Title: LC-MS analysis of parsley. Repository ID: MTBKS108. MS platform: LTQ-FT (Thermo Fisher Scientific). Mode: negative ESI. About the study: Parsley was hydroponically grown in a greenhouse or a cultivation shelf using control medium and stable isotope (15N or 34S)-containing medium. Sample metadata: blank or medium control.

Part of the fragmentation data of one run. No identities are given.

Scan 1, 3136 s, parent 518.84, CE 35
386.51 : 215
457.03 : 416
472.23 : 618
473.62 : 1000
474.81 : 179
482.16 : 143
483.24 : 176
500.82 : 364
509.59 : 543
518.79 : 851

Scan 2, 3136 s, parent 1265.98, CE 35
906.21 : 818
1106.03 : 921
1219.90 : 249
1266.21 : 1000

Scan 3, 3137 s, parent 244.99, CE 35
180.96 : 1000
185.18 : 112
201.17 : 98
217.25 : 80
227.08 : 286

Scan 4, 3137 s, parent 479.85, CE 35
332.19 : 208
377.31 : 172
426.44 : 159
433.20 : 1000
434.12 : 307
435.45 : 215
436.41 : 235
440.17 : 240
441.45 : 128
461.70 : 727

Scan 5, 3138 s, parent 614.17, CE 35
283.23 : 176
431.33 : 214
553.11 : 232
554.07 : 453
567.45 : 504
568.32 : 694
569.71 : 1000
584.57 : 153
595.84 : 567
605.40 : 267

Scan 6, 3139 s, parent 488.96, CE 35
381.06 : 1000
393.11 : 56
413.16 : 61
420.82 : 42
431.35 : 56
442.76 : 426
450.29 : 48
452.26 : 65
458.36 : 52
470.53 : 140

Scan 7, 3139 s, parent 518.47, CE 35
392.25 : 375
446.33 : 163
456.40 : 176
472.10 : 485
473.03 : 442
474.11 : 590
479.55 : 397
482.08 : 1000
499.44 : 215
500.16 : 492

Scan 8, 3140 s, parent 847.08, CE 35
568.20 : 214
727.65 : 992
751.53 : 312
782.76 : 1000
789.75 : 310
800.91 : 445
809.93 : 240
811.17 : 433
832.56 : 251
838.01 : 459

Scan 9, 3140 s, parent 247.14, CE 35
229.14 : 1000

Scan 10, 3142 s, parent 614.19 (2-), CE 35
487.09 : 775
494.41 : 451
545.84 : 787
549.70 : 562
567.99 : 1000
582.50 : 694
590.79 : 283
595.41 : 612
644.05 : 453
1204.53 : 247

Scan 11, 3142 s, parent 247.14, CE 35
229.12 : 1000

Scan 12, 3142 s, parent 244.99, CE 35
180.93 : 1000
185.15 : 125
200.74 : 67
209.14 : 46
227.05 : 344

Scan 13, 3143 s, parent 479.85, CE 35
332.15 : 300
384.05 : 151
405.16 : 221
421.28 : 271
433.10 : 731
434.02 : 1000
435.09 : 506
444.02 : 633
461.55 : 485
470.37 : 459

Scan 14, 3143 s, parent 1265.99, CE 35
1106.10 : 1000
1230.05 : 79
1237.57 : 164
1242.76 : 382

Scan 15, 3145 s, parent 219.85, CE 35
174.91 : 98
201.04 : 71
201.93 : 1000
219.92 : 100

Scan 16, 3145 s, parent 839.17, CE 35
609.19 : 180
770.65 : 606
793.53 : 508
795.47 : 258
807.24 : 344
809.80 : 773
821.01 : 406
829.48 : 478
830.18 : 1000

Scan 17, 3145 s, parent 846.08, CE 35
533.29 : 304
681.62 : 251
698.29 : 318
746.38 : 532
803.87 : 158
815.82 : 355
816.52 : 1000
823.41 : 896
827.81 : 293
828.85 : 170

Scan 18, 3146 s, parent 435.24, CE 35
274.95 : 246
339.08 : 470
367.23 : 328
371.38 : 464
389.12 : 1000
390.89 : 516
399.94 : 295
409.91 : 246
416.53 : 208
417.27 : 952

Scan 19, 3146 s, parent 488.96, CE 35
381.15 : 1000
401.16 : 44
417.11 : 60
426.40 : 49
443.09 : 133
452.35 : 141
465.81 : 60
466.65 : 47
471.01 : 79
479.55 : 189

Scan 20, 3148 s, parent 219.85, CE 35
175.50 : 286
201.75 : 1000
219.90 : 72

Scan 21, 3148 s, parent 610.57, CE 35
460.60 : 337
462.02 : 409
511.10 : 314
531.81 : 411
539.04 : 520
542.28 : 248
566.29 : 1000
588.94 : 505
591.91 : 973
596.60 : 517

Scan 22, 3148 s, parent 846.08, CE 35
585.14 : 152
801.50 : 106
817.50 : 476
822.33 : 422
827.71 : 1000
845.76 : 129

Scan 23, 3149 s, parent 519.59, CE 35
340.31 : 549
371.38 : 582
383.12 : 743
473.16 : 922
473.85 : 672
482.92 : 693
484.54 : 986
500.70 : 1000
501.92 : 729
510.39 : 642

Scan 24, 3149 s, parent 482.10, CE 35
385.83 : 508
435.16 : 1000
437.06 : 398
438.78 : 548
443.82 : 342
444.88 : 377
446.01 : 924
463.21 : 505
463.97 : 823
472.40 : 642

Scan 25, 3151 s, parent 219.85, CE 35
175.13 : 110
176.18 : 58
201.94 : 1000
219.78 : 73

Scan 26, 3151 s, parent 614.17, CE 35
545.22 : 210
560.60 : 269
567.27 : 366
568.03 : 471
576.20 : 205
578.34 : 647
582.95 : 1000
591.72 : 297
595.87 : 333
596.78 : 223

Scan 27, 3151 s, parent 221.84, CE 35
177.17 : 46
177.83 : 76
203.88 : 1000
204.91 : 63
221.54 : 59

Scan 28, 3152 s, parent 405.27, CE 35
273.49 : 46
313.31 : 44
337.01 : 52
341.44 : 141
359.28 : 1000
370.22 : 169
387.41 : 165
395.77 : 41
402.87 : 47

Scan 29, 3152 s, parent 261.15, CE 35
243.15 : 1000

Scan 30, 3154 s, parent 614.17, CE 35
258.05 : 172
472.12 : 243
546.88 : 461
568.00 : 1000
569.89 : 219
570.83 : 592
591.79 : 231
594.62 : 319
595.78 : 726
596.86 : 729
